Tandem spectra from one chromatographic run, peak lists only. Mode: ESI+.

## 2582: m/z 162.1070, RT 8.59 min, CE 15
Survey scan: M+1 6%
# Product m/z	I
103.031	118
103.034	159
103.086	95
104.033	175
107.044	147
132.063	115
134.042	134
162.107	999

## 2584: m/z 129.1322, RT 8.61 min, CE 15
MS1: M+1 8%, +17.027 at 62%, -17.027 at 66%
# Product m/z	I
78.328	125
112.105	999
113.109	125
129.133	138

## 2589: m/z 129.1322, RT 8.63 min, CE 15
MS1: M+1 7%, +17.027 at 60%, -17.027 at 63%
# Product m/z	I
84.072	999
85.077	124
112.105	466

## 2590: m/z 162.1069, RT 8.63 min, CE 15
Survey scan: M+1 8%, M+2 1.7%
# Product m/z	I
85.022	401
118.020	185
118.078	558
124.972	255
162.109	999

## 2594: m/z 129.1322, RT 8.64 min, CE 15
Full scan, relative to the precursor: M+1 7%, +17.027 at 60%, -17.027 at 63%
# Product m/z	I
84.073	999
112.106	485
116.768	162
129.132	133

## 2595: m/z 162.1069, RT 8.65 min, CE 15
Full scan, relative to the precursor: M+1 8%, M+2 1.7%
# Product m/z	I
77.030	613
102.088	363
107.053	454
162.105	999

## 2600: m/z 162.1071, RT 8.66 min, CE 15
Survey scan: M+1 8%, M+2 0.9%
# Product m/z	I
55.834	408
81.628	999
102.083	492
118.079	520
162.104	408

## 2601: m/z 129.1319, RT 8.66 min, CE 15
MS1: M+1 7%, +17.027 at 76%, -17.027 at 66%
# Product m/z	I
84.071	156
112.106	999
113.109	86

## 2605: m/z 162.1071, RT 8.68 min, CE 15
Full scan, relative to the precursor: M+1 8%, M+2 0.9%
# Product m/z	I
66.699	840
89.810	602
137.029	523
148.106	285
162.107	999

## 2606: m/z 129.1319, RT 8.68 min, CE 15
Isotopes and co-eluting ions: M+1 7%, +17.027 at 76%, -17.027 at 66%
# Product m/z	I
84.073	366
85.116	323
112.105	999
112.109	226

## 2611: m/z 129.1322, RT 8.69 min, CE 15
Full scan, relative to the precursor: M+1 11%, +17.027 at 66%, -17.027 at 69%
# Product m/z	I
51.230	240
57.454	838
84.073	596
112.109	999

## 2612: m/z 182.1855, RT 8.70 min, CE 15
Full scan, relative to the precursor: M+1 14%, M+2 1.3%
# Product m/z	I
83.080	470
168.040	277
182.182	999

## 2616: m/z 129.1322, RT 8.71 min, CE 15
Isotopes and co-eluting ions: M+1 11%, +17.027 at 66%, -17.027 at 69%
# Product m/z	I
84.214	126
86.020	385
112.103	999
112.338	162
129.130	468

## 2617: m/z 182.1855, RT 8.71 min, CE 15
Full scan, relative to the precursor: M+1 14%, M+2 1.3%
# Product m/z	I
84.083	549
106.057	819
137.097	236
138.088	520
157.098	394
182.182	326
182.186	999

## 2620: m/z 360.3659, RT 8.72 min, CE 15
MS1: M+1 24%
# Product m/z	I
91.047	183
92.049	24
268.299	389
269.303	97
337.814	19
360.366	999

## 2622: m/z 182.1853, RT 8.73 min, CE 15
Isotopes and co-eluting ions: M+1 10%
# Product m/z	I
100.105	326
156.061	391
166.119	500
182.183	999

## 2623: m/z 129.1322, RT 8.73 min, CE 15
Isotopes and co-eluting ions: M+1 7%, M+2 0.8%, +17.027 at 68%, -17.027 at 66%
# Product m/z	I
112.105	999
129.133	297

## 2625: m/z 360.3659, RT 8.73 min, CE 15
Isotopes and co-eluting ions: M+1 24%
# Product m/z	I
91.047	137
268.294	107
268.299	341
269.300	74
270.308	16
360.366	999

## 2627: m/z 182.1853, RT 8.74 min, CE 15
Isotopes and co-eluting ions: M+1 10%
# Product m/z	I
83.079	253
96.060	329
100.105	226
112.068	519
113.037	291
133.074	417
156.975	569
182.186	999

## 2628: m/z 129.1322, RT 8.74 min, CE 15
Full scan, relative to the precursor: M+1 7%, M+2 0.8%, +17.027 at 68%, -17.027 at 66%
# Product m/z	I
84.073	338
112.105	999

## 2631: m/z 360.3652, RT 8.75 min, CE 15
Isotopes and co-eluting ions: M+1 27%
# Product m/z	I
58.057	16
91.047	138
91.088	16
92.051	67
149.092	17
268.299	353
269.301	74
269.307	25
341.973	15
360.367	999

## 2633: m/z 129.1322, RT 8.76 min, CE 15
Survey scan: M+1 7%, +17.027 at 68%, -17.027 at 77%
# Product m/z	I
70.057	531
84.074	999
112.105	547

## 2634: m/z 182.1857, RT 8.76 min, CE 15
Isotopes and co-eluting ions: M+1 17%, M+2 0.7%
# Product m/z	I
83.080	455
98.967	266
99.950	199
113.070	999
121.069	379
156.841	341
182.187	367

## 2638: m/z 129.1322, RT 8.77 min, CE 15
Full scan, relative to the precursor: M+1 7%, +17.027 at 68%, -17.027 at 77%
# Product m/z	I
83.052	741
112.105	515
113.398	999

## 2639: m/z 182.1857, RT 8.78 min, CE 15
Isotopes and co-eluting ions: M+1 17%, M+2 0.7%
# Product m/z	I
82.983	127
141.099	200
150.029	154
156.078	300
165.097	372
182.186	999

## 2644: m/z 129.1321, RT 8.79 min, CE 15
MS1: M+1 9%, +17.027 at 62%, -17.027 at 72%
# Product m/z	I
91.020	355
111.082	652
112.103	999
112.107	832

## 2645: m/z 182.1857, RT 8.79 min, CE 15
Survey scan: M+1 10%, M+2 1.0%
# Product m/z	I
83.078	762
106.055	393
120.075	416
146.092	739
167.074	808
182.186	999

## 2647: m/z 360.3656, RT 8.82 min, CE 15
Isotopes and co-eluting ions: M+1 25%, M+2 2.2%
# Product m/z	I
58.058	24
91.048	99
268.298	365
269.300	67
360.366	999

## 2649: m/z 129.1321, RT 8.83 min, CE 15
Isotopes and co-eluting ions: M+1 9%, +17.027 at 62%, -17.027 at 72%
# Product m/z	I
112.107	999

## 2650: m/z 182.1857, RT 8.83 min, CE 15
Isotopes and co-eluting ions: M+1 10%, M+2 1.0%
# Product m/z	I
83.080	148
109.072	241
139.104	201
158.010	168
165.096	181
182.185	999

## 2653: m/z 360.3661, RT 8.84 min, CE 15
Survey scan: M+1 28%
# Product m/z	I
91.047	214
268.299	567
269.300	66
269.306	89
360.367	999

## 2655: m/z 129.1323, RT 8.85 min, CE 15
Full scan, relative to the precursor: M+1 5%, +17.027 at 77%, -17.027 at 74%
# Product m/z	I
84.074	999
112.105	735

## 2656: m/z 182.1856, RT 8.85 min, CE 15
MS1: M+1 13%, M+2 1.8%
# Product m/z	I
95.053	154
100.107	419
104.065	108
112.069	117
152.059	105
182.186	999

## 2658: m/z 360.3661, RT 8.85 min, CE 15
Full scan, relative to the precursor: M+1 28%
# Product m/z	I
91.046	109
268.298	525
269.301	148
270.304	47
360.366	999

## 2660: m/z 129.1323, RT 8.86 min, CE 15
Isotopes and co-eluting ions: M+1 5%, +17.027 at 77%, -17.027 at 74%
# Product m/z	I
84.072	192
94.057	253
103.119	124
112.105	999

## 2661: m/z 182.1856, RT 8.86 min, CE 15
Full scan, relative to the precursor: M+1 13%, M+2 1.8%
# Product m/z	I
83.081	577
110.090	307
124.055	768
166.093	596
168.042	749
168.072	365
182.188	999

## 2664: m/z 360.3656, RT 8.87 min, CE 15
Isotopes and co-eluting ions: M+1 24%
# Product m/z	I
91.048	137
218.046	21
268.299	398
269.302	76
341.954	25
360.367	999

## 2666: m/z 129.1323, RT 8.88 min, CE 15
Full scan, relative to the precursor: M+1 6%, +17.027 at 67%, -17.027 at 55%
# Product m/z	I
84.074	999
84.129	213

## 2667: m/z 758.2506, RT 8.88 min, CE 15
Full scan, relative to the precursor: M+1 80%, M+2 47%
# Product m/z	I
73.039	133
147.061	230
207.028	236
221.081	400
262.043	44
266.998	171
268.998	54
281.050	999
282.052	172
283.041	62
283.050	81
324.991	53
326.952	41
326.966	256
326.972	73
328.964	60
341.022	554
342.020	199
355.074	233
356.079	56
371.687	42
393.445	41
415.041	128
416.041	61
429.096	43
430.095	112
475.013	69
503.117	106
504.120	106
506.124	85
508.947	64
670.493	101
758.250	265

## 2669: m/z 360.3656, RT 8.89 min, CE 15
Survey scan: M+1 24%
# Product m/z	I
91.047	128
190.080	19
253.945	16
268.299	359
269.302	49
360.366	999

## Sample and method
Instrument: Waters SYNAPT G2-S
